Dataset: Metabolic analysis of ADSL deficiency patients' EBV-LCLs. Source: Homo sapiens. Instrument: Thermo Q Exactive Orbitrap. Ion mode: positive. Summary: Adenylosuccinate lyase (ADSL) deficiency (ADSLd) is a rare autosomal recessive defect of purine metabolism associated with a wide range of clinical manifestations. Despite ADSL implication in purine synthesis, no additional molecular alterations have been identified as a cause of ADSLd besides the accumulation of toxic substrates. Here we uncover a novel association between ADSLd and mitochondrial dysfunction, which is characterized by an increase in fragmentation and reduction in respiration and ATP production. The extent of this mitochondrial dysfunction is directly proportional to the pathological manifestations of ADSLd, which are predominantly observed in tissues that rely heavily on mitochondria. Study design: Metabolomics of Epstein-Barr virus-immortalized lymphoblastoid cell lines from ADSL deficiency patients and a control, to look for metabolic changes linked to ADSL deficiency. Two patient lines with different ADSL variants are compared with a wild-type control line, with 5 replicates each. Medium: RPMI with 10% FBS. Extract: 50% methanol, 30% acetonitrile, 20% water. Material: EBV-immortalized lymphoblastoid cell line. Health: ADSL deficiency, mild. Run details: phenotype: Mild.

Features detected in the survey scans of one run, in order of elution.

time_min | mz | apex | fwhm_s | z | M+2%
9.94 | 228.123 | 1.5e5 | 20 | - | -
9.94 | 213.123 | 1.3e5 | 22 | - | -
9.94 | 123.092 | 1.3e5 | 20 | - | -
9.94 | 140.071 | 1.0e5 | 8 | - | -
9.94 | 247.129 | 9.9e4 | 16 | - | -
9.94 | 256.175 | 9.8e4 | 16 | - | -
9.94 | 226.107 | 9.0e4 | 15 | - | -
9.94 | 250.988 | 8.7e4 | 11 | - | -
9.94 | 174.992 | 8.6e4 | 10 | - | -
9.94 | 112.051 | 8.4e4 | 15 | - | -
9.96 | 180.045 | 3.4e5 | 20 | - | -
9.96 | 102.128 | 3.3e5 | 30 | - | -
9.96 | 261.121 | 2.6e5 | 20 | - | -
9.96 | 256.166 | 2.4e5 | 11 | - | -
9.96 | 215.094 | 2.1e5 | 20 | - | -
9.96 | 139.050 | 1.7e5 | 13 | - | -
9.96 | 186.124 | 1.6e5 | 20 | - | -
9.96 | 111.044 | 1.4e5 | 16 | - | -
9.96 | 193.095 | 1.3e5 | 19 | - | -
9.96 | 332.005 | 1.2e5 | 20 | - | -
9.96 | 212.067 | 1.1e5 | 10 | - | -
9.96 | 206.140 | 1.0e5 | 16 | - | -
9.96 | 154.086 | 1.0e5 | 13 | - | -
9.96 | 228.084 | 9.8e4 | 9 | - | -
9.96 | 290.161 | 9.6e4 | 17 | - | -
9.96 | 309.204 | 9.6e4 | 9 | - | -
9.96 | 237.170 | 9.6e4 | 11 | - | -
9.96 | 212.181 | 9.3e4 | 9 | - | -
9.96 | 95.024 | 9.0e4 | 19 | - | -
9.98 | 122.081 | 8.2e5 | 19 | - | -
9.98 | 212.106 | 4.3e5 | 23 | - | -
9.98 | 98.984 | 2.9e5 | 13 | - | -
9.98 | 157.097 | 2.9e5 | 22 | - | -
9.98 | 145.097 | 2.7e5 | 29 | - | -
9.98 | 173.092 | 1.8e5 | 23 | - | -
9.98 | 248.170 | 1.8e5 | 22 | - | -
9.98 | 332.999 | 1.6e5 | 19 | - | -
9.98 | 245.150 | 1.5e5 | 19 | - | -
9.98 | 244.118 | 1.4e5 | 16 | - | -
9.98 | 382.201 | 1.3e5 | 15 | - | -
9.98 | 380.337 | 1.2e5 | 18 | - | -
9.98 | 335.158 | 1.2e5 | 9 | - | -
9.98 | 354.285 | 1.1e5 | 20 | - | -
9.98 | 295.166 | 1.1e5 | 14 | - | -
9.98 | 167.107 | 1.1e5 | 14 | - | -
9.98 | 231.134 | 1.1e5 | 11 | - | -
9.98 | 199.108 | 1.0e5 | 14 | - | -
9.98 | 158.173 | 1.0e5 | 8 | - | -
9.98 | 430.071 | 9.8e4 | 13 | - | -
9.98 | 280.165 | 9.7e4 | 10 | - | -
9.98 | 157.028 | 9.5e4 | 13 | - | -
9.98 | 183.113 | 9.1e4 | 6 | - | -
9.98 | 236.113 | 9.0e4 | 10 | - | -
9.98 | 360.047 | 8.6e4 | 8 | - | -
10.00 | 212.126 | 2.3e5 | 21 | - | -
10.00 | 212.062 | 2.2e5 | 21 | - | -
10.00 | 143.118 | 1.7e5 | 23 | - | -
10.00 | 125.107 | 1.7e5 | 24 | - | -
10.00 | 142.086 | 1.4e5 | 20 | - | -
10.00 | 172.110 | 1.0e5 | 11 | - | -
10.00 | 308.091 | 9.1e4 | 9 | - | -
10.00 | 240.171 | 8.9e4 | 13 | - | -
10.00 | 268.154 | 8.3e4 | 10 | - | -
10.02 | 367.165 | 1.8e5 | 19 | - | -
10.02 | 375.199 | 1.7e5 | 10 | - | -
10.02 | 146.081 | 1.7e5 | 18 | - | -
10.02 | 424.363 | 1.6e5 | 16 | - | -
10.02 | 208.127 | 1.3e5 | 18 | - | -
10.02 | 526.431 | 1.3e5 | 13 | - | -
10.02 | 186.113 | 1.1e5 | 20 | - | -
10.02 | 320.243 | 1.1e5 | 20 | - | -
10.02 | 94.065 | 1.0e5 | 19 | - | -
10.02 | 166.086 | 1.0e5 | 13 | - | -
10.02 | 383.217 | 1.0e5 | 16 | - | -
10.02 | 205.118 | 1.0e5 | 14 | - | -
10.02 | 264.159 | 1.0e5 | 15 | - | -
10.02 | 222.170 | 9.1e4 | 18 | - | -
10.02 | 203.103 | 9.0e4 | 10 | - | -
10.04 | 315.158 | 5.2e5 | 23 | - | -
10.04 | 212.087 | 4.0e5 | 24 | - | -
10.04 | 120.066 | 4.0e5 | 24 | - | -
10.04 | 213.022 | 2.6e5 | 8 | - | -
10.04 | 122.097 | 2.5e5 | 22 | - | -
10.04 | 276.196 | 1.8e5 | 20 | - | -
10.04 | 427.154 | 1.7e5 | 10 | - | -
10.04 | 231.033 | 1.7e5 | 5 | - | -
10.04 | 253.015 | 1.3e5 | 5 | - | -
10.04 | 170.118 | 1.3e5 | 14 | - | -
10.04 | 160.181 | 1.2e5 | 11 | - | -
10.04 | 232.041 | 1.1e5 | 13 | - | -
10.04 | 130.123 | 1.0e5 | 14 | - | -
10.04 | 154.044 | 1.0e5 | 5 | - | -
10.04 | 113.071 | 1.0e5 | 16 | - | -
10.04 | 288.225 | 9.9e4 | 13 | - | -
10.04 | 358.050 | 9.6e4 | 14 | - | -
10.04 | 163.054 | 8.9e4 | 14 | - | -
10.04 | 112.076 | 8.4e4 | 13 | - | -
10.06 | 248.035 | 2.9e5 | 11 | - | -
10.06 | 138.055 | 2.1e5 | 19 | - | -
10.06 | 170.081 | 2.0e5 | 8 | - | -
10.06 | 140.011 | 1.9e5 | 20 | - | -
10.06 | 656.251 | 1.9e5 | 9 | - | -
10.06 | 263.074 | 1.7e5 | 14 | - | -
10.06 | 536.165 | 1.6e5 | 27 | - | -
10.06 | 168.066 | 1.4e5 | 15 | - | -
10.06 | 198.113 | 1.3e5 | 9 | - | -
10.08 | 192.040 | 3.9e5 | 10 | - | -
10.08 | 339.621 | 3.8e5 | 9 | - | -
10.08 | 217.130 | 2.8e5 | 13 | - | -
10.08 | 186.076 | 2.6e5 | 20 | - | -
10.08 | 252.048 | 2.0e5 | 6 | - | -
10.08 | 350.326 | 2.0e5 | 20 | - | -
10.08 | 145.134 | 1.7e5 | 18 | - | -
10.08 | 168.123 | 1.5e5 | 14 | - | -
10.08 | 350.121 | 1.4e5 | 17 | - | -
10.10 | 139.018 | 1.1e6 | 28 | - | -
10.10 | 402.128 | 1.1e6 | 21 | 1 | -
10.10 | 216.067 | 1.0e6 | 37 | - | -
10.10 | 359.091 | 7.0e5 | 20 | - | -
10.10 | 275.104 | 5.7e5 | 35 | - | -
10.10 | 212.085 | 5.0e5 | 30 | - | -
10.10 | 151.123 | 2.8e5 | 28 | - | -
10.10 | 102.068 | 1.9e5 | 4 | - | -
10.10 | 228.269 | 1.9e5 | 6 | - | -
10.13 | 527.142 | 6.3e5 | 16 | - | -
10.13 | 130.009 | 5.0e5 | 8 | - | -
10.13 | 190.127 | 3.3e5 | 6 | - | -
10.13 | 695.193 | 2.7e5 | 10 | - | -
10.13 | 316.127 | 2.2e5 | 8 | - | -
10.13 | 130.030 | 2.0e5 | 13 | - | -
10.13 | 212.109 | 1.8e5 | 18 | - | -
10.15 | 147.087 | 1.0e6 | 16 | - | -
10.15 | 130.042 | 7.3e5 | 14 | - | -
10.15 | 380.146 | 7.1e5 | 20 | 1 | -
10.15 | 130.067 | 4.9e5 | 9 | - | -
10.15 | 91.979 | 9.3e4 | 9 | - | -
10.17 | 131.047 | 9.2e5 | 8 | - | -
10.17 | 337.109 | 8.6e5 | 18 | - | -
10.17 | 505.160 | 3.1e5 | 12 | - | -
10.17 | 331.093 | 3.0e5 | 7 | - | -
10.17 | 112.039 | 2.8e5 | 15 | - | -
10.17 | 267.077 | 1.4e5 | 14 | - | -
10.17 | 107.060 | 1.0e5 | 20 | - | -
10.19 | 226.050 | 2.9e5 | 7 | - | -
10.19 | 810.132 | 2.7e5 | 9 | - | -
10.19 | 91.980 | 1.1e5 | 9 | - | -
10.19 | 75.031 | 1.1e5 | 11 | - | -
10.21 | 236.073 | 7.1e5 | 38 | - | -
10.21 | 340.153 | 5.9e5 | 9 | - | -
10.21 | 293.145 | 5.7e5 | 11 | - | -
10.21 | 195.088 | 4.8e5 | 58 | - | -
10.21 | 193.058 | 2.9e5 | 15 | - | -
10.21 | 483.179 | 1.4e5 | 10 | - | -
10.23 | 147.091 | 7.4e5 | 8 | - | -
10.23 | 423.183 | 5.3e5 | 20 | - | -
10.23 | 88.112 | 2.9e5 | 10 | - | -
10.25 | 130.009 | 7.5e5 | 9 | - | -
10.25 | 147.127 | 5.2e5 | 9 | - | -
10.25 | 130.092 | 3.4e5 | 10 | - | -
10.25 | 80.049 | 2.9e5 | 33 | - | -
10.25 | 126.137 | 1.3e5 | 16 | - | -
10.27 | 130.057 | 1.1e6 | 14 | - | -
10.27 | 147.089 | 7.3e5 | 8 | - | -
10.27 | 130.063 | 3.6e5 | 12 | - | -
10.27 | 172.074 | 2.6e5 | 8 | - | -
10.29 | 116.034 | 5.7e5 | 15 | - | -
10.29 | 130.058 | 5.5e5 | 16 | - | -
10.29 | 130.037 | 3.5e5 | 14 | - | -
10.29 | 301.112 | 2.7e5 | 8 | - | -
10.29 | 491.144 | 2.4e5 | 5 | - | -
10.29 | 74.024 | 2.2e5 | 8 | - | -
10.29 | 102.091 | 2.1e5 | 5 | - | -
10.29 | 138.055 | 2.0e5 | 21 | - | -
10.31 | 87.055 | 6.7e5 | 13 | - | -
10.31 | 345.076 | 3.7e5 | 13 | - | -
10.31 | 323.094 | 3.4e5 | 9 | - | -
10.31 | 427.154 | 2.7e5 | 11 | - | -
10.31 | 157.061 | 2.1e5 | 8 | - | -
10.33 | 513.127 | 3.2e5 | 10 | - | -
10.33 | 147.029 | 2.2e5 | 10 | - | -
10.33 | 499.111 | 2.0e5 | 6 | - | -
10.33 | 212.126 | 1.9e5 | 6 | - | -
10.33 | 447.160 | 9.0e4 | 15 | - | -
10.33 | 556.162 | 8.6e4 | 6 | - | -
10.35 | 388.112 | 3.2e5 | 9 | - | -
10.35 | 446.168 | 3.0e5 | 8 | - | -
10.35 | 405.209 | 2.0e5 | 13 | - | -
10.35 | 212.063 | 1.5e5 | 6 | - | -
10.35 | 656.252 | 1.5e5 | 5 | - | -
10.35 | 526.431 | 1.3e5 | 14 | - | -
10.38 | 339.621 | 4.1e5 | 6 | - | -
10.38 | 98.984 | 2.1e5 | 6 | - | -
10.38 | 144.102 | 1.3e5 | 19 | - | -
10.38 | 331.060 | 1.2e5 | 6 | - | -
10.40 | 103.087 | 1.3e5 | 18 | - | -
10.40 | 95.024 | 1.2e5 | 18 | - | -
10.40 | 199.007 | 1.1e5 | 5 | - | -
10.40 | 184.097 | 1.1e5 | 5 | - | -
10.40 | 231.134 | 1.1e5 | 14 | - | -
10.40 | 191.093 | 1.1e5 | 13 | - | -
10.42 | 301.143 | 2.5e5 | 13 | - | -
10.42 | 151.123 | 2.2e5 | 29 | - | -
10.42 | 408.368 | 1.5e5 | 21 | - | -
10.42 | 82.065 | 1.4e5 | 13 | - | -
10.42 | 203.103 | 1.3e5 | 14 | - | -
10.42 | 104.065 | 1.2e5 | 13 | - | -
10.42 | 168.123 | 1.0e5 | 16 | - | -
10.42 | 112.076 | 9.8e4 | 10 | - | -
10.42 | 74.060 | 9.5e4 | 19 | - | -
10.42 | 110.060 | 9.4e4 | 13 | - | -
10.42 | 191.081 | 9.3e4 | 6 | - | -
10.44 | 128.954 | 1.1e6 | 5 | - | -
10.44 | 157.170 | 1.0e6 | 163 | 1 | -
10.44 | 141.113 | 9.4e5 | 24 | - | -
10.44 | 125.090 | 6.2e5 | 53 | - | -
10.44 | 212.106 | 4.7e5 | 13 | - | -
10.44 | 164.067 | 3.4e5 | 26 | - | -
10.44 | 157.097 | 2.9e5 | 19 | - | -
10.44 | 313.176 | 2.4e5 | 25 | - | -
10.44 | 253.180 | 2.4e5 | 25 | - | -
10.44 | 152.047 | 2.3e5 | 18 | - | -
10.44 | 186.076 | 2.3e5 | 14 | - | -
10.44 | 190.098 | 2.2e5 | 20 | - | -
10.44 | 249.134 | 2.2e5 | 46 | - | -
10.44 | 200.173 | 2.0e5 | 18 | - | -
10.44 | 212.066 | 1.9e5 | 5 | - | -
10.44 | 114.066 | 1.9e5 | 14 | - | -
10.44 | 213.022 | 1.8e5 | 9 | - | -
10.44 | 251.070 | 1.7e5 | 11 | - | -
10.44 | 141.066 | 1.7e5 | 14 | - | -
10.44 | 205.118 | 1.6e5 | 16 | - | -
10.44 | 151.032 | 1.6e5 | 11 | - | -
10.44 | 208.128 | 1.5e5 | 10 | - | -
10.44 | 125.084 | 1.5e5 | 8 | - | -
10.44 | 160.181 | 1.5e5 | 11 | - | -
10.44 | 152.071 | 1.4e5 | 16 | - | -
10.44 | 134.081 | 1.4e5 | 16 | - | -
10.44 | 198.113 | 1.4e5 | 18 | - | -
10.44 | 170.129 | 1.4e5 | 10 | - | -
10.44 | 217.017 | 1.4e5 | 5 | - | -
10.44 | 107.070 | 1.4e5 | 9 | - | -
10.44 | 256.175 | 1.3e5 | 19 | - | -
10.44 | 109.076 | 1.3e5 | 13 | - | -
10.44 | 156.138 | 1.3e5 | 16 | - | -
10.44 | 140.071 | 1.3e5 | 13 | - | -
10.44 | 231.033 | 1.3e5 | 6 | - | -
10.44 | 163.054 | 1.2e5 | 13 | - | -
10.44 | 153.066 | 1.2e5 | 4 | - | -
10.44 | 186.113 | 1.1e5 | 14 | - | -
10.44 | 158.118 | 1.1e5 | 4 | - | -
10.44 | 207.019 | 1.1e5 | 9 | - | -
10.44 | 156.102 | 1.1e5 | 16 | - | -
10.44 | 190.050 | 1.0e5 | 15 | - | -
10.44 | 228.269 | 1.0e5 | 19 | - | -
10.44 | 117.091 | 1.0e5 | 13 | - | -
10.44 | 130.123 | 1.0e5 | 13 | - | -
10.44 | 131.118 | 9.6e4 | 13 | - | -
10.44 | 169.097 | 9.6e4 | 20 | - | -
10.44 | 161.092 | 9.5e4 | 11 | - | -
10.44 | 183.102 | 9.3e4 | 11 | - | -
10.44 | 232.040 | 9.0e4 | 16 | - | -
10.44 | 236.113 | 8.9e4 | 16 | - | -
10.44 | 275.258 | 8.6e4 | 19 | - | -
10.46 | 241.155 | 5.1e5 | 48 | - | -
10.46 | 234.134 | 3.5e5 | 31 | - | -
10.46 | 130.086 | 2.5e5 | 16 | - | -
10.46 | 144.085 | 1.9e5 | 25 | - | -
10.46 | 168.946 | 1.8e5 | 8 | - | -
10.46 | 133.080 | 1.7e5 | 18 | - | -
10.46 | 162.112 | 1.6e5 | 10 | - | -
10.46 | 167.082 | 1.6e5 | 13 | - | -
10.46 | 234.918 | 1.5e5 | 5 | - | -
10.46 | 208.108 | 1.5e5 | 23 | - | -
10.46 | 354.285 | 1.3e5 | 13 | - | -
10.46 | 185.092 | 1.3e5 | 11 | - | -
10.46 | 123.092 | 1.3e5 | 25 | - | -
10.46 | 271.166 | 1.3e5 | 26 | - | -
10.46 | 144.928 | 1.1e5 | 6 | - | -
10.46 | 295.166 | 1.0e5 | 9 | - | -
10.46 | 273.167 | 1.0e5 | 16 | - | -
10.46 | 246.133 | 9.4e4 | 19 | - | -
10.46 | 159.076 | 9.4e4 | 15 | - | -
10.46 | 113.071 | 9.3e4 | 14 | - | -
10.46 | 290.161 | 9.3e4 | 19 | - | -
10.46 | 237.196 | 9.2e4 | 10 | - | -
10.46 | 280.165 | 8.6e4 | 13 | - | -
10.48 | 88.076 | 9.4e5 | 9 | - | -
10.48 | 131.082 | 1.8e5 | 20 | - | -
10.48 | 430.071 | 1.5e5 | 13 | - | -
10.48 | 228.123 | 1.3e5 | 14 | - | -
10.48 | 432.068 | 1.3e5 | 10 | - | -
10.48 | 297.148 | 1.3e5 | 14 | - | -
10.48 | 270.181 | 1.2e5 | 11 | - | -
10.48 | 210.170 | 1.0e5 | 16 | - | -
10.48 | 232.118 | 8.9e4 | 13 | - | -
10.50 | 111.117 | 7.0e5 | 255 | 1 | -
10.50 | 666.132 | 6.9e5 | 11 | 1 | -
10.50 | 252.144 | 5.6e5 | 25 | - | -
10.50 | 392.034 | 3.2e5 | 9 | - | -
10.50 | 127.050 | 2.2e5 | 21 | - | -
10.50 | 239.148 | 2.1e5 | 21 | - | -
10.50 | 304.300 | 2.1e5 | 8 | - | -
10.50 | 204.087 | 1.9e5 | 15 | - | -
10.50 | 176.103 | 1.8e5 | 14 | - | -
10.50 | 146.081 | 1.8e5 | 30 | - | -
10.50 | 342.202 | 1.7e5 | 9 | - | -
10.50 | 288.225 | 1.5e5 | 21 | - | -
10.50 | 391.284 | 1.5e5 | 14 | - | -
10.50 | 193.134 | 1.3e5 | 9 | - | -
10.50 | 218.102 | 1.3e5 | 10 | - | -
10.50 | 476.306 | 1.2e5 | 25 | - | -
10.50 | 205.108 | 1.2e5 | 10 | - | -
10.50 | 320.243 | 1.1e5 | 16 | - | -
10.50 | 215.125 | 1.1e5 | 11 | - | -
10.50 | 172.110 | 1.1e5 | 13 | - | -
10.50 | 175.108 | 1.1e5 | 11 | - | -
10.50 | 235.154 | 1.1e5 | 20 | - | -
10.50 | 166.086 | 1.1e5 | 18 | - | -
10.50 | 168.066 | 1.1e5 | 15 | - | -
10.50 | 104.099 | 1.0e5 | 11 | - | -
10.50 | 137.984 | 1.0e5 | 16 | - | -
10.50 | 129.074 | 1.0e5 | 6 | - | -
10.50 | 178.107 | 9.7e4 | 10 | - | -
10.50 | 144.066 | 9.1e4 | 18 | - | -
10.50 | 196.097 | 8.5e4 | 13 | - | -
10.50 | 252.159 | 8.4e4 | 10 | - | -
10.52 | 276.196 | 2.3e5 | 16 | - | -
10.52 | 130.159 | 2.2e5 | 13 | - | -
10.52 | 125.107 | 2.1e5 | 19 | - | -
10.52 | 193.095 | 2.0e5 | 10 | - | -
10.52 | 257.149 | 1.9e5 | 11 | - | -
10.52 | 212.061 | 1.8e5 | 13 | - | -
10.52 | 186.124 | 1.4e5 | 15 | - | -
10.52 | 244.118 | 1.3e5 | 16 | - | -
10.52 | 380.337 | 1.1e5 | 15 | - | -
10.52 | 167.107 | 1.1e5 | 14 | - | -
10.52 | 206.140 | 1.1e5 | 18 | - | -
10.52 | 414.016 | 1.1e5 | 5 | - | -
10.54 | 370.052 | 9.6e5 | 11 | 1 | -
10.54 | 426.048 | 8.4e5 | 11 | 1 | -
10.54 | 374.037 | 3.4e5 | 9 | - | -
10.54 | 405.199 | 1.8e5 | 13 | - | -
10.54 | 295.096 | 1.7e5 | 9 | - | -
10.54 | 383.217 | 1.7e5 | 20 | - | -
10.54 | 424.363 | 1.6e5 | 18 | - | -
10.54 | 174.113 | 1.5e5 | 19 | - | -
10.54 | 252.048 | 1.5e5 | 21 | - | -
10.54 | 120.102 | 1.4e5 | 20 | - | -
10.54 | 236.149 | 1.2e5 | 16 | - | -
10.57 | 235.913 | 4.8e5 | 25 | - | -
10.57 | 677.135 | 1.7e5 | 9 | - | -
10.57 | 149.100 | 1.4e5 | 23 | - | -
10.57 | 681.118 | 1.3e5 | 11 | - | -
10.57 | 215.023 | 1.2e5 | 8 | - | -
10.57 | 158.097 | 1.2e5 | 15 | - | -
10.57 | 206.102 | 1.1e5 | 19 | - | -
10.57 | 197.117 | 9.7e4 | 18 | - | -
10.59 | 220.082 | 5.7e5 | 11 | - | -
10.59 | 233.915 | 4.7e5 | 23 | - | -
10.59 | 637.134 | 3.2e5 | 13 | - | -
10.59 | 242.063 | 2.2e5 | 5 | - | -
10.59 | 655.153 | 1.8e5 | 6 | - | -
10.59 | 198.124 | 1.8e5 | 16 | - | -
10.59 | 304.162 | 1.6e5 | 10 | - | -
10.59 | 237.911 | 1.1e5 | 6 | - | -
10.59 | 162.984 | 1.1e5 | 16 | - | -
10.61 | 308.106 | 8.0e5 | 10 | - | -
10.61 | 329.174 | 5.5e5 | 9 | - | -
10.61 | 194.118 | 3.3e5 | 38 | - | -
10.61 | 196.080 | 3.2e5 | 55 | - | -
10.61 | 212.128 | 2.9e5 | 12 | - | -
10.61 | 308.149 | 2.3e5 | 9 | - | -
10.61 | 369.005 | 1.5e5 | 10 | - | -
10.61 | 278.125 | 1.4e5 | 10 | - | -
10.61 | 105.954 | 1.4e5 | 18 | - | -
10.61 | 229.118 | 1.4e5 | 6 | - | -
10.61 | 212.012 | 1.2e5 | 14 | - | -
10.63 | 100.076 | 1.0e6 | 12 | - | -
10.63 | 152.049 | 6.4e5 | 10 | - | -
10.63 | 247.094 | 4.0e5 | 10 | - | -
10.63 | 145.134 | 3.0e5 | 39 | - | -
10.63 | 76.021 | 2.8e5 | 9 | - | -
10.63 | 258.110 | 2.6e5 | 9 | - | -
10.63 | 176.092 | 2.5e5 | 13 | - | -
10.63 | 142.086 | 2.4e5 | 18 | - | -
10.63 | 306.075 | 2.2e5 | 19 | - | -
10.63 | 172.097 | 2.1e5 | 18 | - | -
10.63 | 350.326 | 2.0e5 | 6 | - | -
10.63 | 333.169 | 2.0e5 | 5 | - | -
10.63 | 106.086 | 1.8e5 | 38 | - | -
10.63 | 111.044 | 1.6e5 | 14 | - | -
10.63 | 233.113 | 8.5e4 | 12 | - | -
10.65 | 88.076 | 1.0e6 | 11 | - | -
10.65 | 541.162 | 8.5e5 | 10 | - | -
10.65 | 615.175 | 8.2e5 | 8 | 1 | -
10.65 | 346.047 | 7.7e5 | 11 | - | -
10.65 | 352.055 | 7.5e5 | 28 | - | -
10.65 | 637.157 | 7.0e5 | 8 | 1 | -
10.65 | 148.051 | 6.4e5 | 6 | - | -
10.65 | 233.059 | 6.1e5 | 15 | - | -
